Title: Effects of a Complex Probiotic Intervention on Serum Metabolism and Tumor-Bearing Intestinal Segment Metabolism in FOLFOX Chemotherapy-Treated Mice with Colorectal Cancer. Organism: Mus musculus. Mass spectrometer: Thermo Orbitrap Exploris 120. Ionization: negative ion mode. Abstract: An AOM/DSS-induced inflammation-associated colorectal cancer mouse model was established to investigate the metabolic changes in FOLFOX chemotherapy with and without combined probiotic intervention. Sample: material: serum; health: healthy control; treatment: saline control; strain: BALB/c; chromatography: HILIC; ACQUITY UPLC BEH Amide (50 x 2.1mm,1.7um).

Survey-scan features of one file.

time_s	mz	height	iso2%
112	606.231	3.2e5	-
112	887.681	3.1e5	-
112	712.331	3.0e5	-
112	570.337	3.0e5	-
112	564.329	2.7e5	-
112	286.103	2.7e5	-
112	106.041	1.9e5	-
112	255.046	1.5e5	-
113	636.347	1.9e6	-
113	652.320	8.6e5	-
113	277.082	7.8e5	-
113	1124.638	6.7e5	-
113	588.360	5.5e5	-
113	113.024	4.9e5	-
113	1043.605	4.1e5	-
113	624.423	3.0e5	-
113	494.322	2.9e5	-
113	700.277	2.3e5	-
113	137.986	1.8e5	-
113	138.587	1.4e5	-
113	628.322	1.7e6	-
113	1073.623	1.5e6	-
113	540.328	9.4e5	-
113	1100.638	9.0e5	-
113	552.329	8.9e5	-
113	630.373	8.6e5	-
113	303.143	7.3e5	-
113	599.367	6.5e5	-
113	708.347	5.9e5	-
113	217.061	5.3e5	-
113	460.282	5.2e5	-
113	598.371	4.8e5	-
113	156.066	3.9e5	-
113	132.867	3.7e5	-
113	450.298	3.1e5	-
113	297.206	3.1e5	-
113	227.201	2.8e5	-
113	611.370	2.1e5	-
113	233.154	1.6e5	-
114	895.567	1.7e6	-
114	1145.680	1.6e6	-
114	1169.676	1.3e6	-
114	777.572	1.2e6	-
114	552.307	1.1e6	-
114	684.346	8.4e5	-
114	248.095	7.1e5	-
114	1023.637	4.2e5	-
114	1123.629	3.8e5	-
114	219.175	3.1e5	-
114	193.001	1.8e5	-
115	869.551	1.5e6	-
115	98.024	1.1e6	-
115	664.379	1.1e6	-
115	437.265	6.3e5	-
115	680.351	5.8e5	-
115	73.029	5.2e5	-
115	612.385	4.4e5	-
115	588.328	3.9e5	-
115	101.061	1.8e6	-
115	897.541	1.7e6	-
115	967.549	1.7e6	-
115	594.376	6.3e5	-
115	75.008	5.4e5	-
115	109.040	3.0e5	-
116	221.640	1.4e6	-
116	506.324	1.3e6	-
116	282.251	1.1e6	-
116	565.360	7.5e5	-
117	1123.688	1.4e6	-
117	327.231	5.3e5	-
117	600.328	1.2e6	-
117	544.315	1.0e6	-
118	855.499	1.1e6	-
118	1053.653	1.1e6	-
118	566.345	1.1e6	-
118	136.891	7.0e5	-
118	217.061	3.8e5	-
118	241.216	3.7e5	-
119	95.615	1.3e6	-
119	564.329	1.1e6	-
119	119.298	9.6e5	-
119	494.322	7.9e5	-
119	254.033	4.2e5	-
119	122.975	3.7e5	-
119	117.019	3.3e5	-
119	155.001	2.6e5	-
119	527.239	2.5e5	-
119	297.097	1.9e6	-
119	537.329	1.3e6	-
119	116.631	1.3e6	-
119	103.035	7.3e5	-
119	116.742	6.7e5	-
119	138.587	6.5e5	-
119	928.565	4.3e5	-
119	248.092	3.3e5	-
119	760.508	3.0e5	-
119	121.029	1.9e5	-
120	576.329	1.9e6	-
120	831.500	1.5e6	-
120	580.322	1.5e6	-
120	568.393	1.2e6	-
120	409.234	9.8e5	-
120	904.563	7.7e5	-
120	999.637	6.7e5	-
120	245.092	4.0e5	-
120	1036.661	3.4e5	-
120	211.108	2.6e5	-
121	973.620	1.8e6	-
121	1052.642	1.8e6	-
121	494.359	1.8e6	-
121	652.321	1.3e6	-
121	119.034	1.2e6	-
121	117.055	1.2e6	-
121	1047.659	9.7e5	-
121	901.540	8.6e5	-
121	158.060	8.3e5	-
121	498.261	5.5e5	-
121	712.335	3.9e5	-
121	132.867	3.8e5	-
121	85.029	3.5e5	-
121	134.865	2.5e5	-
121	466.293	1.6e6	-
121	809.515	7.8e5	-
121	516.283	6.2e5	-
121	528.285	5.9e5	-
121	156.990	5.7e5	-
121	151.061	4.0e5	-
121	588.259	3.1e5	-
121	106.041	2.6e5	-
121	604.232	2.3e5	-
121	492.345	2.2e5	-
121	395.099	2.2e5	-
122	526.313	2.0e6	-
122	947.606	1.1e6	-
122	570.339	9.0e5	-
122	810.525	8.5e5	19
122	953.559	8.3e5	-
122	534.236	6.5e5	-
122	329.169	6.3e5	-
122	582.341	6.2e5	-
122	538.350	2.0e5	-
122	283.067	2.0e5	-
122	309.206	1.5e5	-
123	516.321	1.5e6	-
123	554.305	1.2e6	-
123	543.339	1.1e6	-
123	929.559	1.1e6	-
123	617.271	8.3e5	-
123	249.078	8.2e5	-
123	561.254	7.1e5	-
123	564.289	6.7e5	-
123	277.023	6.7e5	-
123	275.057	6.3e5	-
123	510.235	6.1e5	-
123	553.228	5.3e5	-
123	577.228	5.1e5	-
123	217.051	4.9e5	-
123	905.560	4.8e5	-
123	247.012	4.6e5	-
123	526.209	4.5e5	-
123	529.288	3.8e5	-
123	598.371	3.8e5	-
123	129.019	3.2e5	-
123	696.368	3.0e5	-
123	247.062	2.2e5	-
123	223.038	1.6e5	-
123	788.540	1.5e5	-
123	512.233	1.5e5	-
123	970.526	1.1e5	-
123	612.386	1.9e6	7
123	610.370	8.3e5	-
123	537.254	7.9e5	-
123	474.261	7.8e5	-
123	146.982	4.8e5	-
123	267.071	4.2e5	-
123	464.313	3.3e5	-
123	174.001	3.1e5	-
123	786.526	2.0e5	-
123	289.036	2.0e5	-
123	148.979	1.8e5	-
123	162.956	1.8e5	-
123	189.975	1.6e5	-
123	331.031	1.3e5	-
123	261.045	1.2e5	-
124	307.033	1.8e6	-
124	87.008	1.7e6	-
124	115.020	1.4e6	-
124	270.974	6.8e5	-
124	179.055	6.8e5	-
124	632.354	4.8e5	-
124	305.142	2.6e5	-
124	269.978	1.9e5	-
124	791.590	1.8e5	-
124	656.355	1.6e5	-
124	605.319	1.1e5	-
124	311.221	9.1e4	-
125	293.032	1.8e6	-
125	190.051	1.2e6	-
125	197.807	8.3e5	-
125	71.013	8.3e5	-
125	291.056	7.1e5	20
125	195.810	6.7e5	-
125	199.804	4.5e5	-
125	902.544	4.5e5	-
125	397.071	4.0e5	-
125	448.178	3.8e5	-
125	114.024	3.7e5	-
125	189.055	3.4e5	-
125	288.985	3.3e5	-
125	672.349	3.2e5	-
125	396.075	2.0e5	-
125	943.507	1.9e5	-
125	846.583	1.8e5	-
125	145.050	1.7e5	-
125	925.746	1.6e5	-
125	279.997	1.3e5	-
125	92.927	1.3e5	-
125	223.081	1.1e5	-
125	201.801	1.1e5	-
125	438.297	1.7e6	-
125	144.066	1.2e6	-
125	542.344	3.7e5	-
125	297.206	2.7e5	-
125	512.334	2.4e5	-
125	642.339	2.2e5	-
125	252.979	1.8e5	-
125	447.183	1.4e5	-
125	313.050	1.4e5	-
125	162.939	1.3e5	-
125	419.046	1.1e5	-
126	377.195	1.1e6	-
126	295.190	3.8e5	-
126	285.206	3.7e5	-
126	119.946	3.1e5	-
126	172.018	1.3e5	-
126	223.797	7.6e4	-
127	618.339	1.2e6	17
127	648.350	8.0e5	-
127	171.027	6.5e5	-
127	330.202	5.1e5	-
127	417.118	4.8e5	-
127	877.542	2.5e5	-
127	621.314	1.8e5	-
127	389.290	1.7e5	-
127	496.303	1.6e5	-
127	225.926	1.1e5	-
127	323.185	9.9e4	-
127	309.279	8.9e4	-
127	246.980	8.2e4	-
127	191.054	6.1e4	-
127	642.090	5.9e4	-
127	187.048	1.7e6	-
127	295.129	9.4e5	-
127	407.279	3.3e5	-
127	467.300	2.3e5	-
127	277.216	1.8e5	-
127	497.309	1.2e5	-
127	626.344	8.1e4	-
127	122.024	6.3e4	-
128	283.081	1.7e6	-
128	530.277	5.5e5	-
128	273.170	4.0e5	-
128	540.271	3.7e5	-
128	142.050	1.3e5	-
128	274.061	1.0e5	-
128	129.055	7.7e4	-
128	257.818	6.4e4	-
128	254.062	6.2e4	-
128	871.688	6.1e4	-
128	319.226	4.6e4	-
128	684.100	4.3e4	-
129	628.381	7.6e5	-
129	601.346	3.0e5	-
129	574.326	2.9e5	-
129	248.081	2.0e5	-
129	133.031	1.5e5	-
129	227.128	1.0e5	-
129	144.045	9.9e4	-
129	240.035	7.8e4	-
129	290.068	5.8e4	-
129	223.027	4.9e4	-
129	249.078	8.4e5	-
129	516.271	5.5e5	-
129	151.061	4.2e5	-
129	222.076	3.4e5	-
129	111.019	3.4e5	-
129	619.456	2.1e5	-
129	131.071	1.3e5	-
129	97.040	9.0e4	-
129	94.980	8.1e4	-
129	390.293	5.0e4	-
129	271.227	4.6e4	-
129	253.020	3.9e4	-
129	263.201	3.8e4	-
130	141.016	1.5e6	-
130	155.009	9.9e5	-
130	239.986	4.6e5	-
130	134.894	3.9e5	-
130	594.339	3.2e5	-
130	216.980	2.7e5	-
130	296.072	2.6e5	-
130	281.175	1.3e5	-
130	83.025	5.9e4	-
130	90.009	3.3e4	-
131	445.076	3.4e5	-
131	71.014	1.5e5	-
131	136.891	1.4e5	-
131	761.579	1.3e5	-
131	121.029	1.2e5	-
131	269.054	1.2e5	-
131	417.321	1.1e5	-
131	508.072	1.1e5	-
131	635.282	9.3e4	-
131	285.270	7.7e4	-
131	99.008	7.0e4	-
131	311.295	5.1e4	-
131	216.880	3.6e4	-
131	570.339	1.9e6	6
131	283.190	1.3e6	3
131	214.076	9.1e5	-
131	215.053	6.4e5	-
131	185.042	3.8e5	-
131	105.044	3.8e5	-
131	600.350	3.1e5	-
131	607.346	2.8e5	-
131	573.314	2.2e5	-
131	245.083	1.6e5	-
131	546.295	1.4e5	-
131	230.996	1.2e5	-
131	311.185	1.0e5	-
131	245.092	1.0e5	-
131	241.118	8.1e4	-
131	204.067	7.8e4	-
131	286.034	7.1e4	-
131	118.992	6.2e4	-
131	626.402	5.5e4	-
131	249.987	5.1e4	-
131	262.024	5.0e4	-
131	160.061	4.4e4	-
131	548.292	3.9e4	-
131	159.064	3.7e4	-
131	225.795	3.3e4	-
131	337.236	2.9e4	-
131	206.020	2.8e4	-
132	189.040	7.2e5	-
132	816.573	2.2e5	-
132	521.238	2.0e5	-
132	844.604	1.7e5	-
132	596.354	1.3e5	-
132	840.573	1.0e5	-
132	243.898	1.0e5	-
132	868.604	9.8e4	-
132	604.287	8.7e4	-
132	231.067	8.2e4	-
132	864.572	6.8e4	-
132	133.050	5.2e4	-
132	237.185	5.1e4	-
132	153.868	3.2e4	-
132	237.149	2.6e4	-
133	255.159	1.0e6	-
133	496.303	8.2e5	-
133	246.991	7.1e5	-
133	257.175	2.6e5	-
133	277.110	1.9e5	-
133	415.196	1.2e5	-
133	634.333	6.4e4	-
133	169.833	5.9e4	-
133	222.951	4.6e4	-
134	556.324	2.9e5	-
134	302.054	1.3e5	-
134	173.026	1.1e5	-
134	163.840	8.5e4	-
134	144.012	6.5e4	-
134	100.022	5.9e4	-
134	279.126	5.6e4	-
134	195.932	4.4e4	-
134	203.989	3.3e4	-
134	120.020	2.4e4	-
134	186.863	2.2e4	-
134	235.045	2.0e4	-
134	540.329	2.0e5	-
134	165.076	1.3e5	-
134	117.055	8.9e4	-
134	142.975	6.5e4	-
134	232.997	5.0e4	-
134	248.972	4.5e4	-
134	167.836	4.4e4	-
134	248.132	3.4e4	-
134	143.107	2.8e4	-
134	118.041	2.5e4	-
135	215.072	1.8e6	-
135	263.113	7.2e5	-
135	214.076	4.6e5	-
135	203.061	1.3e5	-
135	263.094	1.0e5	-
135	564.329	9.3e4	-
135	284.124	8.1e4	-
135	802.557	7.9e4	-
135	188.971	7.2e4	-
135	830.589	5.1e4	-
